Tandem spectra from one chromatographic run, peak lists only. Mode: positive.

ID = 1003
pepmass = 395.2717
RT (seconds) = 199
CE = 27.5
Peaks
[377.262,4]
[378.265,100]

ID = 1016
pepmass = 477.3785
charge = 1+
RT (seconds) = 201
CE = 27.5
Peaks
[60.081,2]
[102.128,100]

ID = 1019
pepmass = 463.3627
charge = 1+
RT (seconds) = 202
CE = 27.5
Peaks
[88.112,100]

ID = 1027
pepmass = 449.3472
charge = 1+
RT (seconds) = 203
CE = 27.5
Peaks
[74.096,100]
[376.258,5]

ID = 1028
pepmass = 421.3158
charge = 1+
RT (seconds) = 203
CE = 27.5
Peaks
[376.259,100]
[394.269,3]
[421.319,1]

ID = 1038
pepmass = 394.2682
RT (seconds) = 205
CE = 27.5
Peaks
[376.259,3]
[377.262,100]

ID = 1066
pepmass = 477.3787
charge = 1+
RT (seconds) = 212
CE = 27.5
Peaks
[60.081,1]
[102.128,100]

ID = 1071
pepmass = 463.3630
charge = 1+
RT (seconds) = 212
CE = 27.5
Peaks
[88.112,100]

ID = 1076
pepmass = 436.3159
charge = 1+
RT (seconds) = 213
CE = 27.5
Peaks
[293.185,1]
[302.185,1]
[376.258,100]
[394.268,3]

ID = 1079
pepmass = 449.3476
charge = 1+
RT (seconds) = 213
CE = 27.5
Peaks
[57.714,1]
[66.461,1]
[74.096,100]
[74.747,1]
[75.423,1]
[126.647,1]
[160.890,1]
[197.296,1]
[376.257,3]

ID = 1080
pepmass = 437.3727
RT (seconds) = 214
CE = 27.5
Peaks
[95.086,1]
[175.148,1]
[210.185,80]
[227.211,29]
[228.197,1]
[238.800,1]
[238.840,1]
[250.176,1]
[374.460,1]
[376.259,15]
[377.212,2]
[377.262,100]
[377.312,2]
[395.273,3]
[419.362,1]
[420.346,2]

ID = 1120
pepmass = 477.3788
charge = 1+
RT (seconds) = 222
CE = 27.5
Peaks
[60.081,2]
[102.128,100]
[250.177,1]

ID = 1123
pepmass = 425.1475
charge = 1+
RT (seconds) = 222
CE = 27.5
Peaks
[52.931,7]
[53.914,7]
[89.936,7]
[210.185,11]
[304.246,8]
[425.147,100]

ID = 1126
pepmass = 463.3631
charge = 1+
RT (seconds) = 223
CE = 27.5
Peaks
[88.112,100]

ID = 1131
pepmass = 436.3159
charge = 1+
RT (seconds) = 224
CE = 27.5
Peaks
[376.259,100]
[394.269,4]

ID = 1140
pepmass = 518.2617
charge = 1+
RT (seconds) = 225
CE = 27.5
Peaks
[90.055,4]
[132.077,100]

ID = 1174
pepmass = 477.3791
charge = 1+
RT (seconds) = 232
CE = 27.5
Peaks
[60.081,2]
[102.128,100]

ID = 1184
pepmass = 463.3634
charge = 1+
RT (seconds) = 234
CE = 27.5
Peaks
[88.112,100]

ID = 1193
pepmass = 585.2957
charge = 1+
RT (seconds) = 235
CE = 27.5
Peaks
[78.037,3]
[88.021,2]
[149.076,3]
[158.147,2]
[175.053,2]
[177.068,2]
[184.074,9]
[184.097,10]
[227.215,2]
[261.126,39]
[303.141,2]
[384.147,2]
[487.250,4]
[487.319,100]
[571.101,2]

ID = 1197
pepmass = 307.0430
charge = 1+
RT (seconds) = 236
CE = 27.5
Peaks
[90.977,11]
[153.138,100]
[157.048,10]
[175.001,74]
[307.044,53]

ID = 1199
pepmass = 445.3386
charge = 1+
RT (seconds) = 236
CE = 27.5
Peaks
[59.999,1]
[102.022,1]
[424.717,1]
[445.339,100]

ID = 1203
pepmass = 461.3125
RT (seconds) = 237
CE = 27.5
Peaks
[181.219,6]
[189.965,6]
[214.975,6]
[302.270,6]
[461.313,100]

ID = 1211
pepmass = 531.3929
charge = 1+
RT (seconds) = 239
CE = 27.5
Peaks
[60.081,3]
[91.812,1]
[102.128,100]
[507.921,1]

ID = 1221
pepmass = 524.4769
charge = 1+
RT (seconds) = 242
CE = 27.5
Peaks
[102.128,100]

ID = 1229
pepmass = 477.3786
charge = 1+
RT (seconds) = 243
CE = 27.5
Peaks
[60.081,2]
[102.128,100]

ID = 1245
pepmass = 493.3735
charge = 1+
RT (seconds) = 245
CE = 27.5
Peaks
[60.081,1]
[102.128,100]
[184.073,2]

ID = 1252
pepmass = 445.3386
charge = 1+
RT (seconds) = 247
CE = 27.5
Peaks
[130.352,1]
[167.385,1]
[344.757,1]
[354.652,1]
[445.339,100]

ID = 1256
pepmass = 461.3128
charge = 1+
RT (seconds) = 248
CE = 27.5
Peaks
[60.078,9]
[184.063,9]
[261.709,9]
[344.125,10]
[461.314,100]

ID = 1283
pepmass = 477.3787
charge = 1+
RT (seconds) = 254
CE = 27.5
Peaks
[102.128,100]
[149.074,3]
[347.236,2]
[459.289,2]

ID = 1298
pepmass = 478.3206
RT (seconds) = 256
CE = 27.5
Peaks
[102.128,28]
[103.131,6]
[277.216,1]
[478.320,100]

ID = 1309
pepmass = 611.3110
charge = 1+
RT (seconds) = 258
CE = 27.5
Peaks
[57.037,3]
[130.047,3]
[159.058,3]
[167.056,4]
[175.053,4]
[183.042,3]
[184.096,12]
[238.042,3]
[239.096,4]
[243.117,5]
[261.126,60]
[355.067,4]
[356.068,12]
[386.319,4]
[513.335,100]
[535.671,3]

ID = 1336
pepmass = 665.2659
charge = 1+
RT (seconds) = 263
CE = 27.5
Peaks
[60.919,1]
[268.981,2]
[286.957,3]
[286.990,100]
[305.001,8]
[339.290,2]
[374.379,2]
[406.087,2]
[485.201,8]
[665.267,15]

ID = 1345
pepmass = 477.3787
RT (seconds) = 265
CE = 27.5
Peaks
[102.128,100]

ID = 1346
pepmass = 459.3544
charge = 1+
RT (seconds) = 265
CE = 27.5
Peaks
[51.039,4]
[88.112,1]
[93.997,1]
[186.062,1]
[459.355,100]

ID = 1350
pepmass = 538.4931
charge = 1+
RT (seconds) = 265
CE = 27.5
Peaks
[60.081,2]
[102.128,100]
[104.107,2]
[184.073,2]

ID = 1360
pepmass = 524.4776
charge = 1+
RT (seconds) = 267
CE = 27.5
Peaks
[88.112,100]
[102.128,3]
[383.258,2]

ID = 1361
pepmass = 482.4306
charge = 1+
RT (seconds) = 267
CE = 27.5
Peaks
[81.070,4]
[95.085,5]
[109.101,4]
[119.085,4]
[121.101,4]
[135.116,4]
[145.101,4]
[159.116,5]
[262.216,5]
[276.231,11]
[357.314,4]
[367.298,24]
[375.323,4]
[384.325,59]
[385.309,99]
[386.313,11]
[402.336,100]
[403.318,37]
[419.364,12]
[420.345,38]
[437.372,37]
[438.378,4]

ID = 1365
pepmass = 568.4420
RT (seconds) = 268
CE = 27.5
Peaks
[90.055,4]
[132.077,100]
[184.073,4]
[207.997,4]

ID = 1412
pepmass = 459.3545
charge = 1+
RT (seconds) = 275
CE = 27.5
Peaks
[51.037,1]
[51.039,4]
[459.355,100]

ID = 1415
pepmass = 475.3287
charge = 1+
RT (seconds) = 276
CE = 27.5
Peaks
[87.861,3]
[223.233,3]
[318.962,4]
[462.074,3]
[475.329,100]

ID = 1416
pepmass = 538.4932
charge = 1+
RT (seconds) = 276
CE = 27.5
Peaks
[60.081,2]
[102.128,100]

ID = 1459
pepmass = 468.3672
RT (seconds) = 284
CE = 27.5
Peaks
[60.081,2]
[85.028,2]
[86.096,3]
[89.060,1]
[104.107,2]
[184.073,100]
[285.241,1]
[468.367,5]

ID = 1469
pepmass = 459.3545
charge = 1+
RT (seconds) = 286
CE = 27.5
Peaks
[51.039,3]
[192.771,1]
[235.736,1]
[442.928,1]
[459.355,100]

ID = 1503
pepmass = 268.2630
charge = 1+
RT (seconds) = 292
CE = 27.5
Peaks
[136.062,100]
[137.045,3]
[238.252,2]
[250.253,2]
[268.263,14]

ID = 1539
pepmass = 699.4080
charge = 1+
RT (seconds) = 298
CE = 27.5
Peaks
[86.096,2]
[104.107,2]
[184.073,100]
[568.342,2]

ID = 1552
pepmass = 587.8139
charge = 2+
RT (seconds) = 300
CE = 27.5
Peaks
[79.054,2]
[86.096,33]
[91.054,3]
[91.809,11]
[91.814,3]
[104.107,100]
[105.111,4]
[136.062,11]
[156.470,2]
[181.026,4]
[184.073,15]
[212.051,3]
[240.099,39]
[303.646,9]
[367.195,11]
[385.274,16]
[386.278,5]
[395.180,4]
[428.038,3]
[489.274,9]
[503.185,3]
[587.813,5]

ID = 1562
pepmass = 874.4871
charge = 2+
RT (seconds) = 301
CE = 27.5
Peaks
[59.027,3]
[72.938,3]
[86.096,37]
[91.810,6]
[94.599,3]
[104.107,17]
[142.386,3]
[146.982,82]
[184.073,26]
[385.273,19]
[386.278,3]
[407.255,43]
[408.259,12]
[531.248,100]
[532.251,26]
[533.256,3]
[590.321,48]
[591.326,12]
[857.741,3]
[1143.968,3]
[1358.481,4]
[1603.157,3]

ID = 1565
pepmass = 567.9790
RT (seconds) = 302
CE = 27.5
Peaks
[60.081,1]
[86.096,4]
[104.107,2]
[125.000,1]
[184.073,100]

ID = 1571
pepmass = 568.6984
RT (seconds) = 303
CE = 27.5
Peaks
[86.096,4]
[104.107,2]
[125.000,2]
[184.073,100]
[185.077,2]

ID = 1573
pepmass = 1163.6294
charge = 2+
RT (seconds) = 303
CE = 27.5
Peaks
[50.041,4]
[50.812,4]
[52.757,4]
[54.329,4]
[62.666,4]
[69.461,4]
[86.096,21]
[91.812,14]
[104.107,64]
[118.113,5]
[184.073,100]
[185.076,9]
[283.354,5]
[314.142,5]
[384.090,4]
[912.712,5]
[984.457,5]
[1024.499,5]
[1045.146,6]
[1595.157,6]
[1807.379,7]

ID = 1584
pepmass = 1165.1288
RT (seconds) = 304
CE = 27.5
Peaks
[50.039,11]
[59.930,10]
[72.990,11]
[104.107,100]
[111.027,11]
[127.827,11]
[169.146,12]
[184.073,91]
[403.292,13]
[428.214,12]
[1109.672,14]

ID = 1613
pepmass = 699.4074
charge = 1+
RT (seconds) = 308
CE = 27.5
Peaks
[60.956,1]
[86.096,1]
[104.107,3]
[126.143,1]
[184.073,100]
[533.667,1]
[551.779,1]
[565.107,1]
[568.336,3]

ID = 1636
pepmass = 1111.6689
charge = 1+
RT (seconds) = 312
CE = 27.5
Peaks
[86.096,3]
[104.107,10]
[184.073,100]
[544.340,2]
[550.326,1]
[568.338,5]

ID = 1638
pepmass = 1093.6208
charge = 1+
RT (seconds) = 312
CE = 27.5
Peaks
[86.096,3]
[104.107,26]
[146.982,3]
[184.073,100]
[507.249,2]
[508.250,2]
[550.327,4]
[568.338,11]

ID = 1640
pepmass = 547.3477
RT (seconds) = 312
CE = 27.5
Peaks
[60.081,1]
[86.096,5]
[87.100,2]
[104.107,2]
[105.110,1]
[120.966,3]
[125.000,2]
[164.008,4]
[184.073,100]
[185.077,48]
[186.077,50]
[187.081,10]
[385.273,4]
[407.254,4]
[505.231,4]
[529.338,1]

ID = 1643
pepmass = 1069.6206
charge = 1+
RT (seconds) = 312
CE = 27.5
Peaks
[86.096,2]
[104.107,1]
[184.073,100]
[526.330,1]
[544.339,4]

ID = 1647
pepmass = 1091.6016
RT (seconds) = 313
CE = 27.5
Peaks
[62.924,1]
[86.096,26]
[104.107,4]
[146.981,70]
[164.992,1]
[184.073,28]
[185.077,5]
[186.078,3]
[203.180,1]
[361.272,10]
[383.254,27]
[507.247,100]
[508.249,4]
[566.320,37]
[567.327,1]

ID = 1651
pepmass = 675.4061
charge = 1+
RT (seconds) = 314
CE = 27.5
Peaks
[86.096,2]
[104.107,2]
[184.073,100]
[526.330,2]
[531.244,1]
[544.338,3]

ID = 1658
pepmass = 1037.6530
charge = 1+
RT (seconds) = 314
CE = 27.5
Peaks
[86.096,3]
[104.107,22]
[184.073,100]
[476.311,4]
[494.323,13]
[544.337,3]

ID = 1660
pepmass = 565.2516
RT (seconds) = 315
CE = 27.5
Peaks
[86.096,31]
[104.107,4]
[133.101,4]
[136.940,24]
[146.981,100]
[159.057,4]
[161.972,7]
[179.982,78]
[184.073,7]
[207.174,19]
[261.126,15]
[361.271,15]
[368.197,16]
[383.255,27]
[386.274,5]
[416.279,4]
[467.292,35]
[503.184,14]
[504.190,60]
[507.249,33]
[522.205,27]
[545.138,4]

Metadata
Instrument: Thermo Q Exactive Orbitrap
Run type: pooled QC
Method: positive mode
Run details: sample source: Heart; material: Heart; genotype: WT; treatment: Control Diet
Dataset: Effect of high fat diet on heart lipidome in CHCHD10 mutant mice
